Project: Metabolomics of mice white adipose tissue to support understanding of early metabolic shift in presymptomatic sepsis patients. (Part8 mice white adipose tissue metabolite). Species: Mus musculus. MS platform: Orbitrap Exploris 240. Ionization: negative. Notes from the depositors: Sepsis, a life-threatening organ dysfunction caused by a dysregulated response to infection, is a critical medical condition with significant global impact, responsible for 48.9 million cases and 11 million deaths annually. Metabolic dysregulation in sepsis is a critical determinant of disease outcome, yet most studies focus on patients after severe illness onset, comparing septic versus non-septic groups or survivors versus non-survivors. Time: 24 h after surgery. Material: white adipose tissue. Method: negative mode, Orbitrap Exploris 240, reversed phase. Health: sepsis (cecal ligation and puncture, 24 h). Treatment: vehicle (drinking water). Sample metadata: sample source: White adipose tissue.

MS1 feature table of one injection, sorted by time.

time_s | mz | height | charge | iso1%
286 | 127.870 | 3.0e5 | - | -
286 | 137.899 | 2.8e5 | - | -
286 | 205.840 | 1.8e5 | - | -
286 | 207.837 | 1.8e5 | - | -
286 | 346.056 | 1.3e5 | - | -
286 | 211.918 | 1.1e5 | - | -
286 | 387.237 | 8.2e4 | - | -
286 | 223.902 | 6.7e4 | - | -
286 | 209.834 | 6.6e4 | - | -
286 | 161.850 | 6.6e4 | - | -
286 | 197.808 | 6.6e4 | - | -
286 | 129.867 | 6.4e4 | - | -
286 | 133.907 | 6.3e4 | - | -
286 | 302.135 | 6.1e4 | - | -
286 | 255.822 | 5.9e4 | - | -
288 | 298.070 | 3.3e5 | - | -
288 | 301.131 | 1.2e5 | - | -
288 | 420.974 | 3.2e5 | 1 | 19
288 | 251.053 | 2.3e5 | - | -
288 | 346.162 | 1.7e5 | 1 | 10
288 | 274.141 | 1.4e5 | - | -
288 | 195.006 | 1.4e5 | - | -
288 | 435.042 | 1.3e5 | - | -
288 | 419.966 | 1.0e5 | - | -
288 | 389.037 | 9.6e4 | - | -
288 | 566.904 | 7.9e4 | - | -
288 | 373.173 | 6.7e4 | - | -
289 | 317.099 | 1.0e5 | - | -
289 | 436.969 | 1.0e5 | - | -
289 | 240.099 | 8.4e4 | - | -
289 | 426.940 | 8.1e4 | - | -
289 | 461.909 | 6.5e4 | - | -
290 | 102.949 | 3.2e5 | - | -
290 | 286.189 | 3.1e5 | 1 | 15
290 | 375.918 | 5.8e4 | - | -
291 | 414.247 | 1.1e5 | - | -
292 | 384.098 | 4.2e5 | 1 | 16
292 | 236.079 | 6.6e4 | - | -
292 | 255.822 | 6.5e4 | - | -
292 | 144.923 | 6.3e4 | - | -
292 | 197.808 | 6.0e4 | - | -
292 | 357.250 | 5.8e4 | - | -
292 | 458.237 | 6.4e4 | - | -
293 | 343.199 | 1.3e5 | - | -
293 | 258.146 | 9.4e4 | - | -
293 | 163.847 | 7.0e4 | - | -
293 | 153.900 | 7.0e4 | - | -
293 | 304.151 | 6.3e4 | - | -
294 | 229.874 | 2.4e5 | - | -
294 | 239.903 | 2.0e5 | - | -
294 | 180.973 | 1.7e5 | - | -
294 | 221.842 | 1.1e5 | - | -
294 | 123.902 | 9.0e4 | - | -
294 | 376.067 | 8.4e4 | - | -
294 | 199.899 | 7.2e4 | - | -
294 | 332.146 | 6.1e4 | - | -
294 | 315.168 | 6.0e4 | - | -
294 | 170.871 | 2.1e5 | - | -
294 | 197.902 | 2.0e5 | - | -
294 | 219.845 | 1.9e5 | - | -
294 | 128.878 | 1.6e5 | - | -
294 | 329.183 | 1.4e5 | - | -
294 | 326.830 | 1.3e5 | - | -
294 | 302.172 | 1.2e5 | - | -
294 | 433.188 | 1.1e5 | - | -
294 | 197.890 | 8.1e4 | - | -
294 | 338.859 | 7.6e4 | - | -
294 | 179.936 | 7.2e4 | - | -
294 | 494.790 | 6.6e4 | - | -
294 | 133.907 | 6.4e4 | - | -
294 | 153.913 | 5.7e4 | - | -
295 | 102.949 | 3.3e5 | - | -
295 | 357.225 | 1.3e5 | - | -
295 | 374.157 | 8.1e4 | - | -
295 | 92.920 | 6.4e4 | - | -
296 | 227.067 | 4.2e5 | - | -
296 | 351.932 | 3.0e5 | - | -
296 | 263.044 | 2.8e5 | - | -
296 | 273.073 | 2.0e5 | - | -
296 | 626.243 | 1.8e5 | - | -
296 | 353.929 | 1.8e5 | - | -
296 | 363.958 | 1.5e5 | - | -
296 | 157.872 | 1.3e5 | - | -
296 | 265.041 | 8.4e4 | - | -
296 | 358.047 | 7.1e4 | - | -
296 | 389.906 | 5.8e4 | - | -
297 | 102.949 | 3.6e5 | - | -
297 | 396.026 | 1.6e5 | - | -
297 | 395.157 | 1.4e5 | - | -
297 | 256.955 | 1.1e5 | - | -
297 | 385.997 | 1.1e5 | - | -
297 | 375.969 | 1.0e5 | - | -
297 | 637.822 | 9.8e4 | 2 | 59
297 | 302.136 | 6.0e4 | - | -
297 | 377.966 | 5.8e4 | - | -
297 | 396.189 | 5.6e4 | - | -
298 | 217.866 | 3.6e5 | - | -
298 | 134.865 | 3.5e5 | - | -
298 | 127.870 | 3.2e5 | - | -
298 | 307.856 | 1.4e5 | - | -
298 | 134.988 | 1.1e5 | - | -
298 | 238.858 | 9.9e4 | - | -
298 | 182.897 | 9.3e4 | - | -
298 | 219.863 | 6.5e4 | - | -
298 | 227.894 | 3.5e5 | - | -
298 | 336.859 | 2.8e5 | - | -
298 | 137.899 | 2.8e5 | - | -
298 | 180.900 | 2.6e5 | - | -
298 | 207.837 | 1.8e5 | - | -
298 | 205.840 | 1.6e5 | - | -
298 | 358.173 | 1.5e5 | - | -
298 | 136.863 | 1.3e5 | - | -
298 | 211.918 | 1.3e5 | - | -
298 | 248.887 | 8.8e4 | - | -
298 | 189.858 | 8.6e4 | - | -
298 | 231.871 | 8.4e4 | - | -
298 | 185.845 | 7.7e4 | - | -
298 | 170.833 | 7.3e4 | - | -
298 | 167.928 | 7.3e4 | - | -
298 | 237.934 | 6.9e4 | - | -
298 | 161.850 | 6.8e4 | - | -
298 | 258.916 | 6.3e4 | - | -
298 | 223.902 | 6.2e4 | - | -
298 | 193.877 | 6.1e4 | - | -
298 | 257.819 | 5.8e4 | - | -
299 | 126.881 | 2.4e5 | - | -
299 | 138.907 | 9.5e4 | - | -
300 | 476.093 | 3.0e5 | - | -
300 | 382.011 | 1.2e5 | - | -
300 | 258.146 | 6.6e4 | - | -
300 | 149.887 | 5.7e4 | - | -
300 | 325.989 | 3.6e5 | - | -
300 | 320.092 | 3.5e5 | - | -
300 | 334.081 | 3.4e5 | - | -
300 | 327.986 | 2.5e5 | - | -
300 | 338.015 | 2.5e5 | - | -
300 | 300.041 | 1.7e5 | - | -
300 | 492.146 | 1.5e5 | - | -
300 | 172.868 | 1.5e5 | - | -
300 | 301.050 | 1.2e5 | - | -
300 | 290.013 | 1.2e5 | - | -
300 | 291.021 | 1.1e5 | - | -
300 | 326.997 | 9.8e4 | - | -
300 | 414.034 | 6.3e4 | - | -
300 | 308.864 | 6.1e4 | - | -
300 | 317.094 | 5.8e4 | - | -
301 | 102.949 | 3.6e5 | - | -
301 | 136.910 | 2.5e5 | - | -
301 | 183.848 | 1.2e5 | - | -
301 | 362.050 | 8.5e4 | - | -
302 | 245.096 | 1.7e5 | - | -
302 | 288.157 | 6.6e4 | - | -
302 | 401.967 | 2.5e5 | 1 | 24
302 | 357.226 | 2.4e5 | - | -
302 | 501.268 | 8.0e4 | - | -
303 | 320.173 | 4.0e5 | 1 | 19
303 | 135.032 | 1.7e5 | - | -
303 | 335.061 | 1.6e5 | - | -
303 | 649.147 | 1.6e5 | - | -
303 | 557.137 | 1.5e5 | - | -
303 | 366.998 | 1.2e5 | - | -
303 | 383.043 | 8.9e4 | - | -
303 | 326.057 | 8.7e4 | - | -
303 | 427.915 | 7.8e4 | - | -
303 | 203.087 | 6.9e4 | - | -
303 | 201.071 | 5.8e4 | - | -
304 | 589.073 | 3.2e5 | - | -
304 | 588.066 | 1.5e5 | - | -
304 | 635.081 | 1.4e5 | - | -
304 | 408.001 | 1.1e5 | - | -
304 | 429.912 | 7.0e4 | - | -
304 | 210.950 | 6.5e4 | - | -
304 | 431.063 | 5.7e4 | - | -
304 | 391.938 | 3.9e5 | - | -
304 | 393.935 | 2.2e5 | - | -
304 | 415.231 | 1.4e5 | - | -
304 | 237.092 | 1.0e5 | - | -
304 | 512.928 | 9.2e4 | - | -
304 | 403.964 | 6.9e4 | - | -
306 | 272.162 | 3.8e5 | - | -
306 | 679.080 | 1.0e5 | - | -
306 | 386.154 | 6.7e4 | - | -
306 | 357.251 | 1.5e5 | - | -
306 | 345.178 | 9.8e4 | - | -
306 | 283.076 | 9.7e4 | - | -
306 | 372.225 | 8.7e4 | - | -
307 | 396.077 | 2.1e5 | - | -
307 | 339.069 | 1.4e5 | - | -
307 | 345.080 | 8.1e4 | - | -
308 | 432.124 | 3.2e5 | 1 | 16
308 | 125.873 | 2.3e5 | - | -
308 | 330.167 | 2.2e5 | - | -
308 | 137.899 | 1.9e5 | - | -
308 | 515.130 | 1.6e5 | - | -
308 | 354.107 | 1.6e5 | - | -
308 | 332.031 | 1.6e5 | - | -
308 | 322.003 | 1.2e5 | - | -
308 | 318.131 | 1.0e5 | - | -
308 | 381.126 | 1.0e5 | - | -
308 | 329.183 | 1.0e5 | - | -
308 | 311.974 | 8.3e4 | - | -
308 | 205.840 | 7.8e4 | - | -
308 | 290.013 | 5.9e4 | - | -
308 | 336.018 | 4.2e5 | - | -
308 | 346.047 | 4.0e5 | 1 | 17
308 | 325.989 | 2.5e5 | - | -
308 | 428.215 | 1.8e5 | - | -
308 | 327.987 | 1.7e5 | - | -
308 | 564.156 | 1.4e5 | - | -
308 | 338.015 | 1.4e5 | - | -
308 | 300.041 | 9.4e4 | - | -
308 | 326.997 | 8.5e4 | - | -
308 | 291.021 | 7.2e4 | - | -
308 | 301.050 | 6.6e4 | - | -
309 | 408.030 | 3.9e5 | 1 | 23
309 | 346.056 | 3.0e5 | - | -
309 | 433.978 | 1.5e5 | - | -
309 | 237.088 | 1.3e5 | - | -
309 | 283.068 | 1.1e5 | - | -
309 | 435.974 | 9.8e4 | - | -
309 | 434.985 | 9.2e4 | - | -
309 | 363.032 | 6.9e4 | - | -
309 | 197.890 | 6.3e4 | - | -
309 | 92.920 | 6.2e4 | - | -
309 | 385.257 | 6.2e4 | - | -
309 | 686.327 | 6.2e4 | - | -
309 | 465.787 | 5.7e4 | - | -
310 | 294.110 | 3.2e5 | 1 | 15
310 | 376.067 | 1.0e5 | - | -
310 | 536.113 | 6.1e4 | - | -
310 | 344.076 | 1.2e5 | - | -
310 | 483.221 | 8.9e4 | - | -
310 | 316.151 | 8.2e4 | - | -
310 | 273.065 | 7.1e4 | - | -
311 | 411.920 | 2.9e5 | - | -
311 | 413.917 | 2.6e5 | - | -
311 | 703.342 | 2.1e5 | 2 | 62
311 | 367.047 | 1.1e5 | - | -
311 | 415.914 | 8.8e4 | - | -
311 | 372.189 | 7.9e4 | - | -
311 | 409.078 | 6.8e4 | - | -
311 | 398.950 | 6.6e4 | - | -
311 | 445.983 | 6.3e4 | - | -
312 | 287.055 | 2.7e5 | - | -
312 | 471.225 | 2.5e5 | - | -
312 | 319.066 | 2.1e5 | - | -
312 | 315.167 | 1.5e5 | - | -
312 | 288.156 | 1.5e5 | - | -
312 | 458.262 | 1.3e5 | - | -
312 | 343.198 | 1.2e5 | - | -
312 | 182.046 | 1.2e5 | - | -
312 | 383.071 | 1.0e5 | - | -
312 | 289.052 | 9.7e4 | - | -
312 | 314.074 | 7.0e4 | - | -
312 | 485.284 | 6.7e4 | - | -
312 | 272.125 | 6.6e4 | - | -
312 | 351.028 | 6.5e4 | - | -
312 | 496.934 | 6.1e4 | - | -
312 | 464.996 | 5.6e4 | - | -
312 | 385.257 | 8.0e4 | - | -
312 | 373.173 | 6.7e4 | - | -
313 | 899.030 | 2.8e5 | 2 | 81
313 | 503.274 | 1.2e5 | - | -
314 | 743.349 | 3.0e5 | 1 | 38
314 | 459.996 | 1.3e5 | - | -
314 | 391.129 | 9.7e4 | - | -
314 | 382.055 | 5.6e4 | - | -
314 | 308.125 | 4.2e5 | 1 | 11
314 | 322.003 | 3.2e5 | - | -
314 | 311.974 | 3.2e5 | - | -
314 | 402.113 | 2.9e5 | - | -
314 | 313.971 | 1.9e5 | - | -
314 | 324.097 | 1.7e5 | - | -
314 | 288.120 | 1.1e5 | - | -
314 | 323.999 | 1.1e5 | - | -
314 | 287.034 | 1.1e5 | - | -
314 | 329.220 | 8.9e4 | - | -
314 | 286.026 | 8.8e4 | - | -
314 | 351.116 | 8.4e4 | - | -
314 | 410.157 | 7.0e4 | - | -
315 | 102.949 | 3.3e5 | - | -
315 | 257.078 | 3.3e5 | - | -
315 | 293.055 | 2.5e5 | - | -
315 | 320.074 | 1.4e5 | - | -
315 | 373.209 | 7.1e4 | - | -
315 | 312.982 | 5.9e4 | - | -
316 | 412.020 | 4.2e5 | 1 | 14
316 | 411.012 | 3.6e5 | - | -
316 | 302.066 | 3.0e5 | - | -
316 | 329.085 | 2.8e5 | - | -
316 | 725.846 | 2.1e5 | 2 | 65
316 | 334.077 | 1.8e5 | - | -
316 | 400.983 | 1.7e5 | - | -
316 | 390.954 | 1.3e5 | - | -
316 | 366.014 | 1.1e5 | - | -
316 | 401.989 | 9.8e4 | - | -
316 | 304.063 | 9.0e4 | - | -
316 | 511.945 | 7.6e4 | - | -
316 | 392.951 | 7.0e4 | - | -
316 | 402.980 | 6.3e4 | - | -
316 | 480.008 | 6.0e4 | - | -
316 | 366.131 | 5.7e4 | - | -
316 | 281.114 | 2.6e5 | 1 | 15
316 | 329.183 | 1.6e5 | - | -
317 | 229.874 | 2.0e5 | - | -
317 | 332.147 | 6.8e4 | - | -
318 | 215.868 | 2.7e5 | - | -
318 | 125.873 | 2.6e5 | - | -
318 | 375.969 | 2.5e5 | - | -
318 | 180.900 | 2.1e5 | - | -
318 | 227.894 | 2.1e5 | - | -
318 | 170.871 | 1.9e5 | - | -
318 | 217.866 | 1.9e5 | - | -
318 | 164.836 | 1.6e5 | - | -
318 | 377.966 | 1.4e5 | - | -
318 | 172.868 | 1.3e5 | - | -
318 | 331.178 | 1.1e5 | - | -
318 | 257.914 | 8.7e4 | - | -
318 | 207.837 | 8.4e4 | - | -
318 | 233.097 | 2.8e5 | - | -
318 | 396.026 | 2.7e5 | 1 | 17
318 | 385.997 | 2.3e5 | - | -
318 | 127.870 | 1.7e5 | - | -
318 | 357.961 | 1.6e5 | - | -
318 | 359.958 | 1.2e5 | - | -
318 | 187.861 | 1.2e5 | - | -
318 | 321.985 | 1.1e5 | - | -
318 | 332.014 | 9.5e4 | - | -
318 | 205.840 | 7.0e4 | - | -
318 | 240.855 | 5.7e4 | - | -
318 | 365.097 | 5.7e4 | - | -
319 | 102.949 | 3.3e5 | - | -
319 | 340.005 | 3.0e5 | - | -
319 | 342.002 | 2.0e5 | - | -
319 | 352.031 | 1.6e5 | - | -
319 | 341.013 | 1.6e5 | - | -
319 | 315.065 | 1.4e5 | - | -
319 | 486.268 | 1.3e5 | - | -
319 | 374.157 | 1.2e5 | - | -
320 | 407.933 | 1.4e5 | - | -
320 | 305.036 | 1.3e5 | - | -
320 | 365.135 | 7.6e4 | - | -
320 | 320.129 | 6.4e4 | - | -
320 | 382.993 | 2.6e5 | - | -
320 | 427.991 | 2.1e5 | - | -
320 | 346.162 | 1.5e5 | - | -
320 | 151.027 | 1.5e5 | - | -
320 | 834.982 | 1.4e5 | 2 | 68
320 | 351.055 | 1.3e5 | - | -
320 | 372.964 | 1.3e5 | - | -
320 | 417.962 | 1.1e5 | - | -
320 | 613.135 | 9.2e4 | - | -
320 | 386.118 | 8.1e4 | - | -
320 | 409.930 | 7.8e4 | - | -
320 | 308.102 | 7.8e4 | - | -
320 | 482.918 | 7.4e4 | - | -
321 | 295.094 | 3.4e5 | 1 | 13
321 | 485.005 | 3.3e5 | - | -
321 | 290.118 | 2.3e5 | - | -
321 | 412.064 | 1.9e5 | - | -
321 | 533.115 | 1.4e5 | - | -
321 | 357.214 | 1.4e5 | - | -
321 | 910.542 | 1.4e5 | 2 | 107
321 | 277.083 | 1.1e5 | - | -
321 | 134.048 | 1.1e5 | - | -
321 | 203.082 | 8.9e4 | - | -
321 | 806.472 | 8.3e4 | - | -
321 | 717.042 | 6.6e4 | - | -
321 | 681.065 | 6.5e4 | - | -
321 | 538.982 | 6.2e4 | - | -
322 | 433.973 | 3.3e5 | - | -
322 | 471.946 | 3.2e5 | - | -
322 | 468.942 | 2.9e5 | - | -
322 | 131.035 | 2.8e5 | - | -
322 | 589.932 | 2.6e5 | 1 | 16
322 | 366.167 | 2.4e5 | 1 | 18
322 | 478.970 | 2.3e5 | 1 | 18
322 | 470.937 | 1.7e5 | - | -
322 | 316.151 | 1.6e5 | - | -
322 | 460.046 | 1.4e5 | - | -
322 | 299.919 | 8.9e4 | - | -
322 | 435.970 | 8.9e4 | - | -
322 | 511.989 | 8.4e4 | - | -
322 | 528.952 | 8.1e4 | - | -
322 | 267.073 | 7.8e4 | - | -
322 | 388.085 | 7.8e4 | - | -
322 | 496.968 | 7.6e4 | - | -
322 | 373.173 | 7.1e4 | - | -
322 | 387.189 | 7.0e4 | - | -
322 | 504.919 | 5.9e4 | - | -
322 | 579.903 | 5.8e4 | - | -
322 | 506.916 | 5.6e4 | - | -
322 | 750.343 | 1.5e5 | 1 | 38
322 | 330.167 | 1.0e5 | - | -
322 | 387.225 | 9.6e4 | - | -
322 | 379.162 | 7.1e4 | - | -
323 | 380.082 | 3.9e5 | 1 | 16
323 | 312.095 | 2.9e5 | - | -
323 | 301.131 | 1.9e5 | 1 | 24
323 | 302.066 | 1.5e5 | - | -
